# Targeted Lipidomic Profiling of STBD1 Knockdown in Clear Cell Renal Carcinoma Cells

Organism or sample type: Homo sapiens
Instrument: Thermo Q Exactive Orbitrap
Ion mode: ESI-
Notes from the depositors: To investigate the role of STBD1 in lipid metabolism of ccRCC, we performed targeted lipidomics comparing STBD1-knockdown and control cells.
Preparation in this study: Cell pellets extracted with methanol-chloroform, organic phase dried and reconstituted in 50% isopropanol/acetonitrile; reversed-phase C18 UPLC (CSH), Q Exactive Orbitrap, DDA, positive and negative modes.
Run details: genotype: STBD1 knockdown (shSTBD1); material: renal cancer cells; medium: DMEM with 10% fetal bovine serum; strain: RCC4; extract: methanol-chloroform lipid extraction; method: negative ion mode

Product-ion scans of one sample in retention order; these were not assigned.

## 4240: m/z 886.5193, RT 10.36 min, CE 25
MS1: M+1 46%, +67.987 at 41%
strong (>30%): 303.233 750.545
medium (5-30%): 112.984 464.315 818.542 580.000 580.077
weak (<5%): 750.425 446.305

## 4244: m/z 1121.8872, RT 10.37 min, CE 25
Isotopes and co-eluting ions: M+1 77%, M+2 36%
strong (>30%): 229.134 772.742 760.742 158.060 1043.914
medium (5-30%): 1121.887 672.686 182.130 137.071 483.791 91.054 813.758 1077.939
weak (<5%): 514.004

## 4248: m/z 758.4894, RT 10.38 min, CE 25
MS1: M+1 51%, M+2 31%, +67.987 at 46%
strong (>30%): 281.249
medium (5-30%): 700.530 282.253 758.485 296.268 295.265 436.283 283.254
weak (<5%): 738.400 297.271

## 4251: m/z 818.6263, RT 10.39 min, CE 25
strong (>30%): 303.233 750.545
medium (5-30%): 464.315 281.249 758.580 259.243 446.303
weak (<5%): 282.252

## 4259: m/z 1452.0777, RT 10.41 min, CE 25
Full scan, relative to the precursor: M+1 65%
strong (>30%): 303.233 281.249 750.544
medium (5-30%): 700.528 464.314 655.918 727.562 687.079 228.264 255.234 511.719 264.795 219.794 472.800

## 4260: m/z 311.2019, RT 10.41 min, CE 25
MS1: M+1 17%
strong (>30%): 311.200
medium (5-30%): 149.097 174.955 162.909 230.028
weak (<5%): 260.090 78.061

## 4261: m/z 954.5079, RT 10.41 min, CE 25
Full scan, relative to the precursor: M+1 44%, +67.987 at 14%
strong (>30%): 303.233 750.546 112.984
medium (5-30%): 464.318 259.245 294.074 473.992 619.606 297.684

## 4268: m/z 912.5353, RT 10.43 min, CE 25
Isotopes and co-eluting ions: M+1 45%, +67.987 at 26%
strong (>30%): 329.249 776.561
medium (5-30%): 464.315 112.984 285.257 844.543 613.639
weak (<5%): 233.874 410.773

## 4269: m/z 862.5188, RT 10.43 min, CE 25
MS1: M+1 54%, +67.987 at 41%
strong (>30%): 281.249 726.543
medium (5-30%): 462.300 794.540

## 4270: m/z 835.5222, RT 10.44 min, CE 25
strong (>30%): 303.234 835.522 329.249 330.250 308.114
medium (5-30%): 304.235 464.313 239.181 564.272 167.075 236.784

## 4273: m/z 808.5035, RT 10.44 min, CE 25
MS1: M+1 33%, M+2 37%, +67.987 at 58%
strong (>30%): 303.233 750.545
medium (5-30%): 808.501 580.036 281.248 259.242 464.315 641.116 326.828 155.933 512.524 248.747

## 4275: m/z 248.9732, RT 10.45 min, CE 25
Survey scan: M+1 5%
strong (>30%): 248.973
weak (<5%): 249.027 248.919 249.016 248.931
